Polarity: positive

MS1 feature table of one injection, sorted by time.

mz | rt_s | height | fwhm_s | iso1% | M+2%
145.064 | 159 | 5.1e0 | 11 | - | -
519.917 | 159 | 4.1e0 | 9 | - | -
358.113 | 160 | 3.4e1 | 6 | - | -
137.973 | 160 | 2.8e1 | 24 | - | -
260.948 | 160 | 2.6e1 | 4 | - | -
158.008 | 160 | 9.1e0 | 10 | - | -
109.972 | 160 | 9.0e0 | 7 | - | -
179.006 | 161 | 1.6e1 | 10 | - | -
194.094 | 162 | 3.3e1 | 4 | - | -
125.973 | 162 | 1.9e1 | 28 | - | -
108.969 | 162 | 1.4e1 | 42 | - | -
386.864 | 162 | 1.0e1 | 13 | - | -
184.939 | 162 | 9.1e0 | 8 | - | -
267.916 | 163 | 1.7e1 | 8 | - | -
267.911 | 164 | 1.7e1 | 12 | - | -
133.982 | 165 | 2.5e1 | 23 | - | -
128.961 | 165 | 1.7e1 | 5 | - | -
126.976 | 165 | 1.1e1 | 17 | - | -
298.103 | 165 | 1.0e1 | 8 | - | -
160.047 | 166 | 1.0e1 | 7 | - | -
112.084 | 166 | 6.1e0 | 12 | - | -
108.522 | 167 | 9.1e0 | 20 | - | -
101.515 | 168 | 1.9e1 | 22 | - | -
159.038 | 168 | 1.1e1 | 6 | - | -
135.980 | 169 | 1.5e1 | 18 | - | -
179.997 | 169 | 4.1e0 | 12 | - | -
460.150 | 171 | 9.9e0 | 6 | - | -
190.120 | 172 | 2.7e1 | 4 | - | -
297.102 | 172 | 2.1e1 | 11 | - | -
145.061 | 173 | 1.9e1 | 9 | - | -
127.047 | 173 | 1.1e1 | 5 | - | -
176.978 | 173 | 9.1e0 | 9 | - | -
236.957 | 175 | 8.9e0 | 9 | - | -
382.861 | 175 | 8.5e0 | 10 | - | -
182.977 | 177 | 1.8e1 | 30 | - | -
179.001 | 177 | 1.5e1 | 16 | - | -
116.974 | 177 | 9.1e0 | 12 | - | -
146.074 | 179 | 8.1e0 | 13 | - | -
400.225 | 180 | 2.0e1 | 6 | - | -
128.956 | 180 | 1.6e1 | 8 | - | -
130.974 | 180 | 1.4e1 | 14 | - | -
119.967 | 180 | 1.2e1 | 9 | - | -
386.861 | 180 | 1.1e1 | 10 | - | -
390.889 | 181 | 1.1e1 | 7 | - | -
239.168 | 183 | 2.7e1 | 3 | - | -
101.514 | 183 | 2.7e1 | 13 | - | -
137.976 | 184 | 2.8e1 | 12 | - | -
133.986 | 184 | 2.6e1 | 11 | - | -
154.977 | 185 | 3.0e1 | 11 | - | -
143.004 | 185 | 1.6e1 | 7 | - | -
178.046 | 186 | 1.9e1 | 8 | - | -
111.026 | 187 | 1.5e1 | 11 | - | -
236.956 | 189 | 1.6e1 | 4 | - | -
779.194 | 189 | 1.6e1 | 6 | - | -
103.064 | 189 | 1.4e1 | 5 | - | -
145.059 | 190 | 3.2e1 | 10 | - | -
484.003 | 190 | 2.3e1 | 6 | - | -
281.073 | 191 | 2.6e1 | 21 | - | -
127.046 | 191 | 1.8e1 | 8 | - | -
146.072 | 191 | 1.7e1 | 5 | - | -
307.093 | 192 | 1.3e1 | 9 | - | -
141.006 | 193 | 3.3e1 | 9 | - | -
139.996 | 193 | 3.0e1 | 9 | - | -
154.979 | 194 | 2.2e1 | 6 | - | -
613.199 | 195 | 1.0e1 | 6 | - | -
141.966 | 196 | 3.4e1 | 6 | - | -
267.913 | 196 | 1.1e1 | 8 | - | -
298.100 | 197 | 1.8e1 | 4 | - | -
128.959 | 198 | 1.6e1 | 6 | - | -
140.963 | 199 | 3.3e1 | 6 | - | -
130.975 | 199 | 1.2e1 | 5 | - | -
576.255 | 203 | 3.1e1 | 7 | - | -
374.014 | 203 | 3.0e1 | 7 | - | -
468.100 | 203 | 2.5e1 | 5 | - | -
388.004 | 204 | 1.2e1 | 11 | - | -
176.985 | 205 | 1.3e1 | 12 | - | -
145.060 | 208 | 2.4e1 | 11 | - | -
158.016 | 211 | 1.1e1 | 13 | - | -
142.995 | 212 | 1.9e1 | 17 | - | -
313.929 | 212 | 7.8e0 | 9 | - | -
114.969 | 213 | 2.7e1 | 4 | - | -
182.975 | 213 | 2.0e1 | 11 | - | -
234.022 | 214 | 2.2e1 | 7 | - | -
664.115 | 214 | 1.5e1 | 8 | - | -
187.938 | 214 | 1.1e1 | 13 | - | -
118.971 | 215 | 1.0e1 | 9 | - | -
135.978 | 215 | 1.0e1 | 12 | - | -
102.018 | 215 | 4.1e0 | 11 | - | -
147.959 | 216 | 1.4e1 | 10 | - | -
281.067 | 216 | 1.3e1 | 7 | - | -
146.071 | 216 | 1.2e1 | 11 | - | -
137.973 | 217 | 3.2e1 | 17 | - | -
118.965 | 217 | 8.2e0 | 8 | - | -
187.931 | 217 | 8.1e0 | 8 | - | -
195.932 | 217 | 6.1e0 | 8 | - | -
119.966 | 218 | 1.3e1 | 15 | - | -
113.972 | 219 | 2.6e1 | 17 | - | -
141.966 | 219 | 2.5e1 | 15 | - | -
128.962 | 219 | 1.6e1 | 12 | - | -
108.971 | 219 | 1.4e1 | 10 | - | -
100.960 | 219 | 8.1e0 | 6 | - | -
223.999 | 219 | 6.1e0 | 8 | - | -
130.977 | 220 | 1.8e1 | 7 | - | -
153.967 | 220 | 8.1e0 | 16 | - | -
154.977 | 221 | 3.1e1 | 31 | - | -
307.095 | 221 | 8.1e0 | 5 | - | -
830.151 | 226 | 1.7e1 | 4 | - | -
655.113 | 227 | 1.5e1 | 9 | - | -
202.142 | 229 | 1.7e1 | 8 | - | -
111.026 | 231 | 3.0e1 | 9 | - | -
895.169 | 231 | 2.7e1 | 7 | - | -
154.975 | 233 | 3.0e1 | 13 | - | -
529.075 | 237 | 2.5e1 | 6 | - | -
511.037 | 237 | 1.7e1 | 7 | - | -
145.056 | 240 | 2.6e1 | 8 | - | -
127.050 | 240 | 1.4e1 | 8 | - | -
140.962 | 242 | 3.0e1 | 18 | - | -
111.025 | 242 | 2.2e1 | 9 | - | -
130.977 | 244 | 1.6e1 | 17 | - | -
113.972 | 245 | 3.2e1 | 20 | - | -
153.969 | 245 | 1.5e1 | 6 | - | -
128.958 | 246 | 1.9e1 | 10 | - | -
184.934 | 246 | 9.0e0 | 7 | - | -
101.974 | 247 | 3.3e1 | 8 | - | -
133.985 | 247 | 3.3e1 | 18 | - | -
108.970 | 247 | 1.7e1 | 19 | - | -
158.012 | 247 | 9.9e0 | 14 | - | -
110.987 | 247 | 8.1e0 | 11 | - | -
108.524 | 247 | 6.7e0 | 8 | - | -
119.967 | 248 | 1.7e1 | 15 | - | -
307.099 | 248 | 7.1e0 | 8 | - | -
224.001 | 248 | 7.1e0 | 7 | - | -
141.001 | 249 | 3.4e1 | 15 | - | -
141.966 | 249 | 3.3e1 | 23 | - | -
137.973 | 249 | 3.0e1 | 13 | - | -
182.971 | 249 | 2.6e1 | 5 | - | -
135.979 | 249 | 2.1e1 | 11 | - | -
153.142 | 249 | 7.1e0 | 5 | - | -
1375.408 | 250 | 3.3e1 | 7 | - | -
125.975 | 250 | 3.0e1 | 13 | - | -
698.664 | 250 | 2.8e1 | 4 | - | -
146.068 | 253 | 1.1e1 | 10 | - | -
722.090 | 254 | 2.3e1 | 8 | - | -
163.053 | 255 | 1.4e1 | 7 | - | -
721.096 | 257 | 2.2e1 | 8 | - | -
981.195 | 258 | 3.1e1 | 6 | - | -
202.142 | 259 | 1.4e1 | 10 | - | -
179.002 | 260 | 1.8e1 | 10 | - | -
130.075 | 262 | 9.2e0 | 6 | - | -
181.941 | 262 | 8.1e0 | 9 | - | -
126.976 | 263 | 1.1e1 | 15 | - | -
109.522 | 263 | 6.1e0 | 12 | - | -
141.005 | 264 | 3.3e1 | 8 | - | -
108.969 | 264 | 1.4e1 | 22 | - | -
187.933 | 264 | 1.4e1 | 14 | - | -
108.522 | 264 | 9.1e0 | 34 | - | -
125.973 | 265 | 2.9e1 | 13 | - | -
102.513 | 265 | 1.0e1 | 19 | - | -
391.309 | 265 | 8.1e0 | 7 | - | -
114.980 | 266 | 1.2e1 | 11 | - | -
207.080 | 266 | 1.0e1 | 9 | - | -
154.977 | 267 | 2.6e1 | 12 | - | -
530.097 | 267 | 7.1e0 | 12 | - | -
112.024 | 268 | 1.2e1 | 17 | - | -
127.047 | 268 | 5.1e0 | 11 | - | -
139.994 | 269 | 2.9e1 | 8 | - | -
128.960 | 269 | 1.6e1 | 15 | - | -
135.978 | 269 | 1.4e1 | 14 | - | -
116.977 | 269 | 1.3e1 | 9 | - | -
302.876 | 269 | 1.2e1 | 8 | - | -
202.147 | 269 | 1.1e1 | 11 | - | -
153.965 | 269 | 7.1e0 | 10 | - | -
113.970 | 271 | 3.3e1 | 17 | - | -
187.937 | 272 | 1.4e1 | 5 | - | -
742.269 | 273 | 2.5e1 | 5 | - | -
195.932 | 273 | 7.1e0 | 8 | - | -
281.066 | 274 | 2.2e1 | 6 | - | -
223.072 | 274 | 1.1e1 | 14 | - | -
113.974 | 275 | 2.1e1 | 9 | - | -
267.915 | 275 | 1.2e1 | 17 | - | -
1211.815 | 279 | 3.2e1 | 6 | - | -
1209.317 | 279 | 1.6e1 | 4 | - | -
850.190 | 279 | 1.0e1 | 5 | - | -
109.109 | 280 | 2.3e1 | 7 | - | -
806.256 | 280 | 2.2e1 | 6 | - | -
155.114 | 281 | 2.2e1 | 6 | - | -
548.103 | 281 | 1.8e1 | 5 | - | -
975.301 | 282 | 3.1e1 | 6 | 58 | -
143.002 | 282 | 2.1e1 | 10 | - | -
124.965 | 282 | 1.1e1 | 12 | - | -
135.979 | 284 | 2.1e1 | 12 | - | -
128.960 | 284 | 1.4e1 | 4 | - | -
119.968 | 284 | 1.1e1 | 11 | - | -
109.974 | 285 | 1.3e1 | 20 | - | -
781.331 | 285 | 1.0e1 | 8 | - | -
532.089 | 286 | 2.2e1 | 5 | - | -
130.976 | 287 | 1.7e1 | 33 | - | -
100.965 | 287 | 1.3e1 | 33 | - | -
571.124 | 287 | 1.3e1 | 5 | - | -
149.942 | 287 | 9.1e0 | 6 | - | -
